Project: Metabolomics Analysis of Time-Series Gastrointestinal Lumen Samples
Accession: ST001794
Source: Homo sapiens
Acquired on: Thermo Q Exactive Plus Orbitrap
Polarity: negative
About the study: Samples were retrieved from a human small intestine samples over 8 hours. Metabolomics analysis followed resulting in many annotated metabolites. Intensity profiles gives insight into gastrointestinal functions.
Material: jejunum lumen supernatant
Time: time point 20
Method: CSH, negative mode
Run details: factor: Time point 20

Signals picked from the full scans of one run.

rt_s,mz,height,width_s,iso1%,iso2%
155,304.210,6.2e5,4,-,-
155,580.383,2.3e5,3,-,-
155,358.149,2.3e5,7,-,-
155,303.232,2.1e5,5,-,-
155,341.203,1.9e5,5,-,-
155,214.063,1.7e5,5,-,-
156,347.256,4.5e5,5,-,-
157,451.293,1.8e5,2,-,-
159,155.945,3.3e5,26,-,-
159,142.977,2.3e5,12,-,-
159,279.232,1.7e5,5,-,-
159,144.973,1.3e5,10,-,-
159,653.404,1.6e5,2,-,-
159,611.524,1.6e5,3,-,-
159,393.283,1.4e5,5,-,-
159,156.996,1.4e5,2,-,-
159,381.007,1.2e5,5,-,-
159,316.922,1.0e5,6,-,-
159,141.018,1.0e5,5,-,-
160,352.928,1.2e5,4,-,-
160,137.026,4.3e5,13,-,-
160,202.944,1.3e5,8,-,-
161,116.024,1.1e5,3,-,-
161,226.090,1.1e5,6,-,-
162,351.250,2.0e5,7,-,-
162,637.539,1.8e5,2,-,-
162,292.945,1.7e5,8,-,-
162,418.911,1.6e5,3,-,-
162,499.362,1.5e5,2,-,-
162,367.230,1.1e5,7,-,-
162,141.981,7.2e4,8,-,-
162,265.147,6.6e4,20,-,-
162,240.869,6.4e4,6,-,-
163,201.024,1.3e5,5,-,-
163,398.289,1.4e5,2,-,-
163,421.293,6.9e4,2,-,-
164,434.930,1.1e5,7,-,-
164,213.133,1.3e5,8,-,-
164,304.211,1.1e5,3,-,-
164,481.328,6.7e4,4,-,-
165,124.967,1.2e5,4,-,-
166,639.268,4.4e5,3,46,28
166,212.092,4.3e5,34,-,-
166,547.305,1.6e5,3,-,-
166,523.261,1.2e5,3,-,-
166,211.226,1.9e5,3,-,-
166,213.022,1.4e5,3,-,-
166,116.328,1.0e5,3,-,-
167,116.325,1.8e5,3,-,-
167,199.169,1.1e5,3,-,-
167,242.984,6.4e4,9,-,-
167,352.928,1.1e5,8,-,-
167,268.900,1.0e5,3,-,-
168,474.852,1.2e5,6,-,-
168,175.952,1.1e5,8,-,-
168,287.910,9.7e4,2,-,-
168,137.026,3.7e5,4,-,-
168,445.220,1.7e5,6,-,-
169,212.051,2.2e5,3,-,-
169,212.099,1.8e5,8,-,-
169,215.081,9.9e4,7,-,-
169,304.211,1.0e5,5,-,-
170,156.942,3.2e5,26,-,-
170,434.930,1.1e5,6,-,-
170,379.260,3.8e5,4,16,44
170,365.235,2.8e5,3,-,-
170,367.230,2.1e5,3,-,-
171,351.250,3.5e5,3,-,-
171,135.034,2.0e5,11,-,-
171,439.282,1.5e5,3,-,-
171,148.112,1.4e5,5,-,-
171,443.212,1.2e5,2,-,-
172,212.096,1.9e5,21,-,-
172,212.047,1.3e5,4,-,-
172,220.019,1.6e5,10,-,-
172,297.996,1.0e5,2,-,-
172,370.867,1.4e5,7,-,-
173,212.926,2.8e5,8,-,-
173,262.020,1.8e5,15,-,-
173,209.933,1.5e5,10,-,-
174,242.175,6.1e5,3,-,-
174,434.860,1.4e5,2,-,-
174,157.085,1.0e5,3,-,-
174,116.024,8.6e4,10,-,-
174,215.081,1.0e5,2,-,-
174,173.956,4.3e5,26,-,-
174,336.909,1.4e5,6,-,-
175,233.923,2.5e5,19,-,-
175,389.266,1.0e5,2,-,-
175,137.026,3.0e5,5,-,-
175,669.456,8.4e4,2,-,-
176,116.971,1.8e5,10,-,-
176,197.047,1.4e5,2,-,-
176,213.133,1.3e5,5,-,-
176,136.935,1.1e5,3,-,-
176,291.006,9.4e4,3,-,-
176,116.927,1.4e5,7,-,-
176,414.886,1.8e5,23,-,-
176,605.404,1.6e5,2,-,-
177,254.960,2.8e5,37,-,-
177,284.989,1.0e5,10,-,-
177,212.055,3.9e5,28,-,-
177,378.274,1.6e5,4,-,-
177,213.135,1.3e5,6,-,-
177,118.968,1.2e5,4,-,-
178,447.217,1.2e5,6,-,-
178,445.220,2.6e5,10,-,-
179,232.978,3.8e5,26,-,-
179,469.264,3.3e5,11,-,-
179,135.034,2.4e5,11,-,-
179,215.003,4.6e5,25,-,-
179,287.910,1.2e5,5,-,-
179,293.890,9.3e4,10,-,-
179,288.908,4.1e5,11,-,-
179,234.920,3.6e5,19,-,-
180,210.930,6.0e5,25,-,-
180,292.890,3.4e5,25,-,-
180,212.052,2.2e5,13,-,-
180,364.888,1.2e5,3,-,-
180,268.900,1.2e5,7,-,-
180,159.974,1.1e5,4,-,-
180,305.022,1.1e5,6,-,-
180,215.009,1.1e5,6,-,-
180,297.152,9.5e4,15,-,-
180,310.901,2.5e5,18,-,-
180,194.905,8.0e4,2,-,-
181,391.250,9.9e4,2,-,-
181,409.243,1.7e5,9,-,-
181,226.090,1.1e5,7,-,-
182,212.058,6.2e5,35,-,-
182,118.028,1.6e5,3,-,-
182,218.005,1.4e5,8,-,-
182,276.942,1.2e5,4,-,-
182,139.005,5.6e5,8,-,-
182,491.358,4.1e5,3,34,-
182,299.005,1.9e5,13,-,-
182,246.980,1.8e5,4,-,-
182,156.996,1.7e5,4,-,-
183,293.175,5.9e5,4,21,-
183,314.926,4.2e5,29,-,-
183,336.963,2.5e5,2,-,-
183,298.129,2.2e5,2,-,-
183,142.039,7.0e4,10,-,-
183,695.562,5.7e5,2,53,-
183,369.299,3.4e5,2,-,-
183,358.945,2.9e5,2,-,-
183,496.889,1.1e5,5,-,-
184,449.310,3.8e5,3,-,-
184,418.912,2.5e5,4,-,-
184,202.986,2.4e5,21,-,-
184,279.232,1.2e5,5,-,-
184,378.275,5.6e5,3,-,-
184,396.929,2.7e5,4,-,-
185,215.003,5.0e5,6,-,-
185,311.167,2.9e5,26,-,-
185,439.282,2.2e5,2,-,-
185,213.021,1.5e5,11,-,-
185,297.152,1.4e5,4,-,-
186,155.945,2.6e5,6,-,-
186,142.977,1.1e5,4,-,-
186,469.210,9.6e4,1,-,-
186,210.930,5.7e5,5,-,-
186,137.026,4.0e5,11,-,-
186,173.956,3.6e5,7,-,-
186,292.890,3.3e5,6,-,-
186,220.019,1.6e5,4,-,-
186,396.874,1.0e5,6,-,-
187,286.911,6.8e5,5,-,-
187,945.485,2.3e5,3,63,-
187,233.923,2.3e5,5,-,-
187,409.243,1.8e5,6,-,-
187,212.052,1.8e5,5,-,-
187,394.262,1.7e5,13,-,-
187,483.326,1.4e5,3,-,-
187,287.910,1.3e5,4,-,-
187,364.888,1.2e5,4,-,-
187,445.220,3.5e5,5,44,47
187,310.901,2.7e5,5,-,-
187,209.933,1.6e5,4,-,-
187,215.080,9.7e4,5,-,-
187,116.971,1.5e5,6,-,-
187,236.970,1.3e5,7,-,-
187,470.266,1.2e5,4,-,-
188,292.945,1.6e5,4,-,-
188,234.920,3.1e5,6,-,-
188,232.978,2.9e5,6,-,-
188,171.138,1.9e5,4,-,-
188,262.020,1.9e5,6,-,-
188,284.989,1.1e5,4,-,-
188,268.900,1.1e5,2,-,-
189,333.279,5.1e5,3,27,-
189,288.908,3.4e5,5,-,-
189,305.022,1.5e5,3,-,-
189,199.169,1.3e5,12,-,-
189,417.204,5.0e5,2,36,45
189,370.867,1.1e5,4,-,-
189,175.952,9.8e4,3,-,-
189,146.023,9.0e4,2,-,-
190,381.227,5.1e5,3,31,-
190,176.948,3.5e5,7,-,-
